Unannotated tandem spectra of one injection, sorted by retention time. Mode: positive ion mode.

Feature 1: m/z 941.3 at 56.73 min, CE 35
281.1 281
325.0 224
326.3 203
341.0 424
342.1 391
343.0 287
355.1 490
356.1 348
357.1 390
428.9 999
430.0 921
431.0 660
431.8 300
445.0 356

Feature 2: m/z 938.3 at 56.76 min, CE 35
267.1 113
281.0 243
325.1 229
326.1 52
341.0 478
342.0 89
355.0 621
356.0 84
370.8 388
428.9 999
430.0 157
444.9 329
503.0 80
888.4 75

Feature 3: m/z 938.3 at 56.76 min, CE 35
267.1 81
281.1 188
325.0 295
341.1 478
355.0 751
355.9 133
371.0 440
428.9 999
430.1 249
444.9 271
502.9 84
519.0 127
576.5 55
888.5 114

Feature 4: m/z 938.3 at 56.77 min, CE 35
281.2 346
325.0 218
341.0 715
342.0 332
355.1 999
356.0 493
357.1 220
370.9 626
372.0 382
429.0 954
430.0 796
431.0 553
445.0 462
446.0 293

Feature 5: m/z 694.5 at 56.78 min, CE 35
607.3 51
663.3 999

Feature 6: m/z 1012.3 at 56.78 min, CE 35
325.2 569
327.1 424
341.0 974
342.0 225
355.1 788
371.1 343
429.1 999
430.2 349
444.7 242
502.8 271
503.9 153
857.5 178
961.2 211
963.0 445

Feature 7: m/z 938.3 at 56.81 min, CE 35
267.2 127
281.1 161
325.0 175
341.0 441
355.0 449
356.1 97
370.9 319
428.9 999
430.0 138
444.9 270
502.9 95
518.8 64
890.9 142
919.7 109

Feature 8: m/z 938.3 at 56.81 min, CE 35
281.2 209
325.1 328
326.1 136
341.1 451
342.0 147
355.0 828
356.1 175
370.9 528
371.9 142
429.0 999
430.0 356
444.9 368
445.9 115
893.4 110

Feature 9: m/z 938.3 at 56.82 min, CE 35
281.1 280
341.0 465
342.0 266
355.0 793
356.0 326
371.1 288
372.1 247
429.0 999
430.0 826
431.0 352
445.0 293
446.1 228
889.6 180
893.2 290

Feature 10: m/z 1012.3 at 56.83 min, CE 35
325.2 232
326.9 183
341.1 481
355.0 528
370.9 653
428.9 999
444.9 581
502.9 599
757.8 187
863.8 268
864.7 174
961.7 455
962.5 247
996.6 263

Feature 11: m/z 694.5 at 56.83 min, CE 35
607.3 64
663.3 999
670.8 67

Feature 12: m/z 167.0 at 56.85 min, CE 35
126.0 999
146.3 66

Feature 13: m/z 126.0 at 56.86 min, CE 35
85.0 999

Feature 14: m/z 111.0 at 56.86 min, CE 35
90.7 999
99.4 184

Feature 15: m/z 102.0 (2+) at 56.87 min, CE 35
81.7 999
90.5 119

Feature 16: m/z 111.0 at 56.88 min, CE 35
89.6 746
90.6 999
91.6 254
98.4 153
99.4 240
100.3 101

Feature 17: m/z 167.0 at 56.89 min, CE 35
126.0 999

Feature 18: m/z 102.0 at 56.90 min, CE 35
81.6 999
90.3 186

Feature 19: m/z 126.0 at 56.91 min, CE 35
85.0 999

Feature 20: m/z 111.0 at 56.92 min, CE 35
89.6 999
90.6 626
91.6 172
98.4 227
99.4 182
100.3 61

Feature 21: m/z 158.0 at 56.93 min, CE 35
107.0 199
117.0 999

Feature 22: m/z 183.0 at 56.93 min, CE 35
139.0 203
142.0 999

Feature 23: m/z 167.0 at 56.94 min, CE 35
126.0 999

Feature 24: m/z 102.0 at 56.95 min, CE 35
60.1 76
81.6 999
90.4 283

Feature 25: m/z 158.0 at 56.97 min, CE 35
97.0 177
107.0 202
116.3 72
117.0 999
118.0 42

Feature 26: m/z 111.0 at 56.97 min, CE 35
88.0 40
90.0 751
90.6 999
98.9 257
99.6 211

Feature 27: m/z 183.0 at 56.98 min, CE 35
139.0 172
141.9 999

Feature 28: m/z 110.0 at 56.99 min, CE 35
89.7 999
98.4 163

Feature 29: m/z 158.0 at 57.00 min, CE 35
97.1 197
107.0 204
115.0 41
116.1 50
117.1 999

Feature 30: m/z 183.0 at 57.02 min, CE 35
139.0 143
142.0 999

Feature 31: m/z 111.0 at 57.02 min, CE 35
88.0 40
90.0 999
90.6 961
98.8 266
99.6 288

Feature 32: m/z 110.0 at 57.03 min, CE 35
89.6 999
98.4 190

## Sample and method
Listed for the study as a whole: Physcomitrium patens, blank sample
MS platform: LTQ-Orbitrap XL (Thermo Fisher Scientific)
Sample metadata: treatment: control; organism: Physcomitrium patens; tissue: gametophore
Data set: Physcomitrella patens metabolite analysis using stable isotopes
Accession: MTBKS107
